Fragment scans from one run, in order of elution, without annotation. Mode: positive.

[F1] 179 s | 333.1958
175.0902; 76 / 171.0950; 68 / 169.0779; 60 / 159.0929; 82 / 157.0770; 79 /
149.0709; 78 / 145.0757; 71 / 143.0600; 84 / 135.0539; 65 / 133.0744; 88 /
131.0589; 74 / 119.0567; 85 / 107.0550; 82 / 105.0391; 100

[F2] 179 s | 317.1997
175.0893; 90 / 171.0945; 92 / 161.0721; 70 / 159.0927; 97 / 157.0771; 84 /
149.0714; 64 / 145.0762; 78 / 133.0747; 100 / 131.0576; 64 / 121.0731; 61 /
119.0566; 94 / 107.0546; 64 / 105.0401; 86 / 93.0367; 61

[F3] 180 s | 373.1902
373.1900; 100 / 371.1745; 53 / 355.1775; 4 / 339.1461; 3 / 243.1192; 3 /
233.1340; 3 / 201.0690; 3 / 175.0908; 2 / 134.0085; 2 / 105.0390; 3

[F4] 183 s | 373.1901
373.1897; 100 / 371.1740; 52 / 356.1824; 3 / 355.1795; 14

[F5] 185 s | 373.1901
373.1899; 100 / 371.1738; 27 / 356.1817; 5 / 355.1786; 28

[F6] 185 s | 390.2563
388.2055; 63 / 388.1721; 67 / 372.1813; 54 / 371.1754; 100 / 359.2076; 54 /
331.1777; 71 / 177.0697; 71 / 169.0795; 59 / 163.0503; 54 / 161.0715; 55 /
159.0926; 57 / 149.0728; 56 / 145.0758; 70 / 133.0737; 98

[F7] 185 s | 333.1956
187.0902; 64 / 175.0895; 77 / 169.0782; 62 / 161.0723; 65 / 157.0765; 85 /
149.0710; 65 / 147.0913; 58 / 147.0549; 69 / 145.0763; 97 / 135.0537; 66 /
133.0743; 87 / 131.0582; 64 / 119.0567; 69 / 105.0390; 100

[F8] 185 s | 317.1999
175.0895; 82 / 173.1092; 62 / 161.0732; 76 / 159.0922; 80 / 157.0774; 100 /
147.0912; 71 / 147.0555; 60 / 145.0753; 98 / 143.0596; 61 / 133.0741; 84 /
131.0583; 71 / 119.0573; 95 / 107.0551; 96 / 105.0387; 82

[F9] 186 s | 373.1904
373.1897; 100 / 371.1736; 16 / 356.1817; 5 / 355.1793; 29 / 175.0526; 2 /
133.0739; 1

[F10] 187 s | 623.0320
623.0317; 100 / 558.0151; 26 / 541.0068; 10 / 540.0037; 77 / 477.9863; 32 /
475.9903; 17 / 457.9822; 5 / 455.9821; 14 / 415.9653; 9 / 413.9691; 12 /
393.9637; 18 / 351.9522; 6 / 331.9449; 8 / 289.9303; 6

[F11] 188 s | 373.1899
373.1905; 100 / 371.1734; 16 / 356.1812; 3 / 355.1783; 23 / 339.1474; 3 /
297.1344; 3 / 243.1216; 2 / 201.0708; 2 / 179.0862; 2 / 161.0728; 2 /
151.0891; 3 / 133.0752; 2 / 119.0562; 2 / 109.0339; 2

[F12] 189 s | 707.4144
373.1895; 12 / 371.1746; 7 / 360.2137; 23 / 359.2103; 100 / 358.1976; 5 /
357.1944; 22

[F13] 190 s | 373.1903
373.1902; 100 / 371.1740; 19 / 357.1895; 2 / 356.1821; 4 / 355.1793; 19 /
353.1649; 1 / 243.1208; 2 / 219.0816; 2 / 175.0904; 1 / 163.0880; 1 /
161.0710; 2 / 135.0538; 1 / 133.0748; 2 / 107.0553; 2

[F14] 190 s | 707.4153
375.2041; 14 / 374.1943; 16 / 373.1902; 73 / 372.1792; 7 / 371.1744; 30 /
360.2141; 12 / 359.2098; 60 / 358.1979; 23 / 357.1947; 100 / 356.1822; 4 /
355.1787; 9

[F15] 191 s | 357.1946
357.1942; 100 / 355.2181; 2 / 355.1794; 15 / 340.1882; 1 / 339.1836; 5 /
197.1103; 1 / 185.1119; 2 / 171.0929; 1 / 157.0773; 2 / 143.0591; 1 /
135.0547; 1 / 119.0586; 2 / 105.0396; 2 / 93.0376; 2

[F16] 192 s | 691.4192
359.2092; 20 / 358.1982; 24 / 357.1946; 100 / 355.1787; 8

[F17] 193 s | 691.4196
359.2092; 15 / 358.1984; 22 / 357.1949; 100 / 355.1791; 6

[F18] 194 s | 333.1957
175.0898; 100 / 171.0950; 73 / 161.0726; 71 / 159.0935; 70 / 157.0770; 76 /
149.0710; 66 / 145.0755; 97 / 143.0594; 67 / 135.0535; 75 / 133.0742; 97 /
131.0583; 86 / 119.0567; 81 / 107.0548; 69 / 105.0391; 99

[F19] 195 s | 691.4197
359.2096; 20 / 358.1986; 23 / 357.1951; 100

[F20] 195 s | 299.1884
241.1429; 70 / 175.0903; 74 / 171.0944; 69 / 161.0731; 65 / 159.0924; 71 /
157.0770; 100 / 149.0718; 77 / 147.0556; 75 / 145.0766; 70 / 143.0595; 76 /
133.0742; 73 / 119.0564; 91 / 107.0546; 66 / 105.0388; 77

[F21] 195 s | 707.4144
375.2044; 9 / 374.1938; 17 / 373.1907; 73 / 372.1796; 6 / 371.1750; 24 /
360.2144; 6 / 359.2093; 28 / 358.1985; 22 / 357.1950; 100 / 355.1788; 4

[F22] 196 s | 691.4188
359.2095; 21 / 358.1983; 23 / 357.1948; 100

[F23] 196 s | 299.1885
299.1882; 67 / 241.1424; 67 / 175.0890; 79 / 159.0934; 89 / 159.0560; 73 /
157.0774; 96 / 149.0711; 63 / 147.0916; 78 / 145.0759; 93 / 143.0600; 71 /
131.0587; 66 / 119.0566; 100 / 107.0551; 64 / 105.0393; 78

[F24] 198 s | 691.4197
359.2087; 13 / 358.1982; 23 / 357.1947; 100

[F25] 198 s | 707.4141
375.2421; 5 / 375.2052; 6 / 374.1935; 10 / 373.1903; 41 / 371.1748; 12 /
359.2083; 12 / 358.1981; 23 / 357.1948; 100 / 355.1787; 6

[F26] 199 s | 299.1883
241.1420; 67 / 223.1305; 67 / 183.0956; 65 / 175.0900; 100 / 161.0725; 63 /
159.0924; 75 / 157.0772; 86 / 149.0710; 66 / 145.0753; 92 / 143.0599; 73 /
133.0741; 89 / 119.0568; 92 / 107.0547; 64 / 105.0394; 95

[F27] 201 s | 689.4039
359.2092; 13 / 358.1982; 21 / 357.1948; 100 / 356.1824; 10 / 355.1790; 45

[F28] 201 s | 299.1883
175.0901; 63 / 171.0943; 64 / 169.0783; 70 / 161.0723; 71 / 159.0936; 84 /
159.0572; 68 / 157.0765; 100 / 145.0764; 86 / 143.0598; 97 / 133.0745; 87 /
131.0580; 70 / 119.0566; 78 / 107.0548; 66 / 105.0390; 96

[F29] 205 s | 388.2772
386.2013; 16 / 357.2550; 14 / 356.2472; 100 / 343.1782; 16 / 271.1152; 16 /
175.0536; 21 / 173.0747; 20 / 163.0506; 16 / 161.0721; 13 / 159.0927; 14 /
133.0742; 13 / 121.0359; 18 / 119.0564; 23 / 105.0391; 29

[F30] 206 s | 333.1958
175.0899; 80 / 161.0723; 64 / 159.0930; 70 / 157.0777; 72 / 149.0717; 57 /
147.0909; 61 / 145.0755; 100 / 143.0599; 54 / 135.0541; 64 / 133.0744; 79 /
131.0586; 86 / 119.0566; 94 / 107.0552; 73 / 105.0394; 94

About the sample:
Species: Lobophytum sp.
Instrument: maXis
Material: soft coral extract
Dataset: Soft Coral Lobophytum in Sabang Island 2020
